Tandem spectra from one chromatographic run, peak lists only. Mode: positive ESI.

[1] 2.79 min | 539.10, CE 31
mz,intensity
377.18,100

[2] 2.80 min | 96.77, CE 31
mz,intensity
55.11,32
66.98,5
69.10,100
79.16,93

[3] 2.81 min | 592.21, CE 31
mz,intensity
235.12,26
263.07,25
426.00,10
448.86,18
483.90,100
503.94,13
511.49,35
512.75,18
515.77,11
577.95,11

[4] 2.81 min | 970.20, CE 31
mz,intensity
916.84,23
925.69,30
926.61,21
929.63,44
937.10,24
940.37,51
944.04,100
947.21,30
957.48,27
959.31,21

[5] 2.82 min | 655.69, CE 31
mz,intensity
223.20,17
259.11,10
276.12,30
557.88,11
563.88,100
564.60,20
593.96,8
642.74,12
643.74,18
644.64,15

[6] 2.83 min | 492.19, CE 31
mz,intensity
165.13,12
242.17,9
259.10,33
276.12,100
277.11,14
445.93,6
450.68,8
479.24,9
482.83,13
483.48,27

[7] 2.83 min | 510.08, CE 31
mz,intensity
177.13,31
205.07,28
333.07,15
350.25,4
449.52,9
454.46,100
458.20,5
458.82,87
487.07,4
501.20,11

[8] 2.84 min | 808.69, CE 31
mz,intensity
775.00,28
776.58,23
779.33,22
780.93,29
782.02,26
783.62,70
786.81,100
789.52,36
790.40,26
796.73,36

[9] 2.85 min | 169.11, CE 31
mz,intensity
123.26,2
137.05,1
141.13,3
150.19,39
151.13,100

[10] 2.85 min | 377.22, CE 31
mz,intensity
243.12,100
244.12,12
359.18,14
360.19,3

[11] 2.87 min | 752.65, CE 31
mz,intensity
677.46,46
678.82,74
718.50,75
719.91,54
730.36,44
733.16,48
734.81,100
737.20,79
739.41,44
742.07,47

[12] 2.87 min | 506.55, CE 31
mz,intensity
177.11,29
205.06,34
333.24,15
449.29,6
450.94,100
455.35,91
488.47,6
492.13,6
495.23,5
497.65,16

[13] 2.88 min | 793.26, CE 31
mz,intensity
377.16,43
448.17,17
476.07,21
644.84,100
681.30,17
682.12,18
736.36,20
739.80,84
755.28,55
755.99,31

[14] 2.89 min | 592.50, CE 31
mz,intensity
217.18,7
245.04,17
416.17,6
527.06,14
531.34,23
553.54,7
559.32,100
563.34,8
579.23,30
583.65,29

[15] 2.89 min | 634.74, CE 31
mz,intensity
377.19,37
431.23,18
476.16,45
483.86,100
511.41,42
547.24,36
552.91,21
595.46,43
622.91,32
623.80,56

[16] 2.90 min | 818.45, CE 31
mz,intensity
478.21,10
559.25,17
577.30,11
644.78,58
681.34,10
687.37,13
755.48,34
763.49,11
768.43,100
793.54,48

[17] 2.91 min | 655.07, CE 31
mz,intensity
478.19,5
483.86,10
552.82,5
559.25,6
567.17,6
577.33,6
595.62,8
614.76,10
630.30,5
644.83,100

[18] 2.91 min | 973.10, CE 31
mz,intensity
928.81,42
932.36,73
933.07,39
942.79,52
943.62,90
944.85,41
946.32,78
947.03,100
950.00,45
960.20,46

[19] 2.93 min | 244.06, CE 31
mz,intensity
198.00,100
199.03,6
226.93,10
227.97,1

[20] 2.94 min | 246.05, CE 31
mz,intensity
198.06,1
199.27,14
200.00,100
201.01,5
227.87,1
228.92,9

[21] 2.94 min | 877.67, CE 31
mz,intensity
517.94,39
665.69,43
693.30,60
694.12,36
726.76,89
791.83,100
824.78,51
830.86,67
832.73,56
840.95,35

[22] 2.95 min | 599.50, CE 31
mz,intensity
217.14,6
245.01,16
416.12,6
493.27,7
533.98,7
538.46,23
562.92,13
568.72,100
586.23,43
590.47,32

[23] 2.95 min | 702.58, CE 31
mz,intensity
518.18,11
592.47,7
649.78,9
665.28,100
666.21,42
678.96,6
682.38,9
684.08,17
687.34,8
693.16,12

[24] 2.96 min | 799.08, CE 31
mz,intensity
691.28,34
711.13,34
717.37,79
739.18,30
752.88,47
754.22,59
755.07,38
760.51,60
786.97,100
787.59,81

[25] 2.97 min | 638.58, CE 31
mz,intensity
488.52,19
563.70,58
564.33,80
569.23,19
591.70,35
595.97,36
600.96,100
606.78,34
613.61,21
629.11,26

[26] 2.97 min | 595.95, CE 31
mz,intensity
217.10,12
245.04,25
416.21,10
488.56,8
534.94,41
557.98,19
563.57,57
564.29,100
582.64,43
587.07,62

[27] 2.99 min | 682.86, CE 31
mz,intensity
235.12,73
263.11,53
568.61,100
605.53,80
611.15,29
612.94,24
617.18,52
641.98,24
660.81,27
673.49,29

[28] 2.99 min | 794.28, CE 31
mz,intensity
674.27,26
706.88,25
712.79,65
748.55,36
749.95,50
755.88,25
767.63,24
776.63,25
782.38,100
783.20,28

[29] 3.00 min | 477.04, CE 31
mz,intensity
245.14,5
268.18,10
337.59,14
346.15,46
346.77,13
416.31,7
423.32,100
450.81,10
455.38,15
466.27,9

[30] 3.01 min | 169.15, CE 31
mz,intensity
123.23,1
137.05,1
141.14,2
150.16,43
151.12,100

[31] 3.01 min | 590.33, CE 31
mz,intensity
245.14,15
416.21,7
480.95,10
524.55,9
529.06,22
556.39,100
563.14,7
576.91,19
581.05,19
581.74,9

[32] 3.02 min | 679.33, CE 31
mz,intensity
235.14,50
263.04,41
557.95,12
564.09,100
600.68,29
606.37,19
609.11,21
613.67,55
655.76,16
668.66,22

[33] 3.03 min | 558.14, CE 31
mz,intensity
217.16,8
245.18,20
416.14,8
438.33,8
492.86,6
497.29,18
513.65,100
544.85,34
549.13,37
550.38,47

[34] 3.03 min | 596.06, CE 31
mz,intensity
245.15,17
530.42,13
535.18,16
557.89,13
563.27,22
564.04,100
568.78,29
582.64,39
586.00,12
586.94,39

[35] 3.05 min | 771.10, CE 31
mz,intensity
608.39,14
693.51,54
699.11,10
716.95,23
717.81,8
720.54,12
724.08,10
725.94,14
726.59,100
746.12,7

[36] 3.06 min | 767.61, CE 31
mz,intensity
521.05,48
570.42,44
644.58,49
645.23,31
664.19,27
674.25,45
681.63,39
687.29,34
736.48,54
755.60,100

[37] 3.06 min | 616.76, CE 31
mz,intensity
304.89,100
394.25,5
395.25,7
412.26,5
453.30,4
569.33,9
590.30,4
593.95,4
608.35,57
609.32,9

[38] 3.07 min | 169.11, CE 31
mz,intensity
123.16,2
137.07,1
141.17,3
150.17,61
151.10,100
152.12,1

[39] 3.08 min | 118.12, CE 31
mz,intensity
72.11,100

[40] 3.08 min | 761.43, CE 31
mz,intensity
478.27,12
559.24,27
568.84,56
577.15,20
605.57,15
611.42,12
679.32,20
711.26,100
717.44,38
748.03,15

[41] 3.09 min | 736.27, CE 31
mz,intensity
377.19,48
476.13,36
568.64,100
605.52,24
611.31,21
679.18,57
680.12,26
682.74,79
717.53,97
722.64,24

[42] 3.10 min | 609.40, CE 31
mz,intensity
538.38,23
559.23,23
565.48,14
568.51,100
569.15,49
570.48,17
577.17,33
595.17,38
599.11,21
599.75,49

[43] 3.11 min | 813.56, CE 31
mz,intensity
692.98,24
693.64,54
699.08,13
717.23,49
720.45,16
726.07,59
726.74,100
767.00,20
778.42,26
791.48,90

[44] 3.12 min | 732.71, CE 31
mz,intensity
377.16,52
431.10,27
448.19,23
476.20,38
563.97,100
600.84,29
674.78,73
679.22,96
712.92,88
719.07,22

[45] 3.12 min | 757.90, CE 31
mz,intensity
478.24,26
559.11,35
564.00,73
577.24,28
600.81,27
703.28,28
707.66,100
708.29,52
712.77,61
744.01,27

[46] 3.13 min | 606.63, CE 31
mz,intensity
478.16,12
532.51,11
534.93,15
559.18,10
562.86,19
563.97,100
577.19,25
591.62,33
594.85,29
595.79,29

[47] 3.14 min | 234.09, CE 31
mz,intensity
217.10,100

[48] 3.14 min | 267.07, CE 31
mz,intensity
207.11,5
208.08,26
225.06,100
226.04,2
249.08,27
250.13,17

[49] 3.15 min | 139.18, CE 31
mz,intensity
83.12,10
93.06,5
95.11,6
107.09,11
110.17,12
111.09,49
112.13,4
121.10,100
122.11,4
139.10,47

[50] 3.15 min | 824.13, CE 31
mz,intensity
734.45,2
755.29,3
756.85,13
757.53,100
758.89,3
765.83,4
766.66,2
793.20,3
799.59,2
810.15,2

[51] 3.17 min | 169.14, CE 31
mz,intensity
107.10,1
123.18,3
136.94,3
141.20,5
150.09,68
151.09,100
152.10,1

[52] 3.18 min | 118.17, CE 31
mz,intensity
72.12,100
100.08,1

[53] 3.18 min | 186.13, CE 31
mz,intensity
110.07,93
123.08,23
139.15,13
140.12,15
151.13,17
157.25,15
167.09,100
168.27,62
169.07,91
170.05,16

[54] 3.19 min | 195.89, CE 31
mz,intensity
89.13,2
137.18,2
149.28,2
151.03,4
154.16,3
163.99,100
167.10,3
177.01,7
178.06,7
179.12,2

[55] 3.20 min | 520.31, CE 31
mz,intensity
309.20,1
415.29,1
459.34,1
503.19,100

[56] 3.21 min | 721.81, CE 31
mz,intensity
520.75,39
561.65,32
570.43,97
605.79,41
617.15,34
641.97,37
660.53,37
663.49,42
679.53,100
711.39,37

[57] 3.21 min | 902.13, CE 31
mz,intensity
763.45,7
816.45,9
822.57,11
843.31,10
852.27,100
853.15,27
855.60,10
867.48,8
877.59,10
878.62,10

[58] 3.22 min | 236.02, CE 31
mz,intensity
159.05,100
218.55,8

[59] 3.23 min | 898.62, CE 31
mz,intensity
712.54,7
817.80,14
836.12,10
845.29,100
846.24,33
850.98,9
864.55,7
877.50,9
878.45,12
885.17,11

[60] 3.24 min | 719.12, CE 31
mz,intensity
520.97,52
561.61,28
570.51,89
597.10,26
606.00,32
613.71,26
655.54,24
663.68,24
674.75,100
706.85,40

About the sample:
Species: Rattus norvegicus
Acquired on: Thermo Q Exactive Orbitrap
Material: brain tissue
Method: positive mode, reversed phase C18-PFP
Sample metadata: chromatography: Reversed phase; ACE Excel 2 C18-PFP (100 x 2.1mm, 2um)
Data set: Cocaine administration and withdrawal
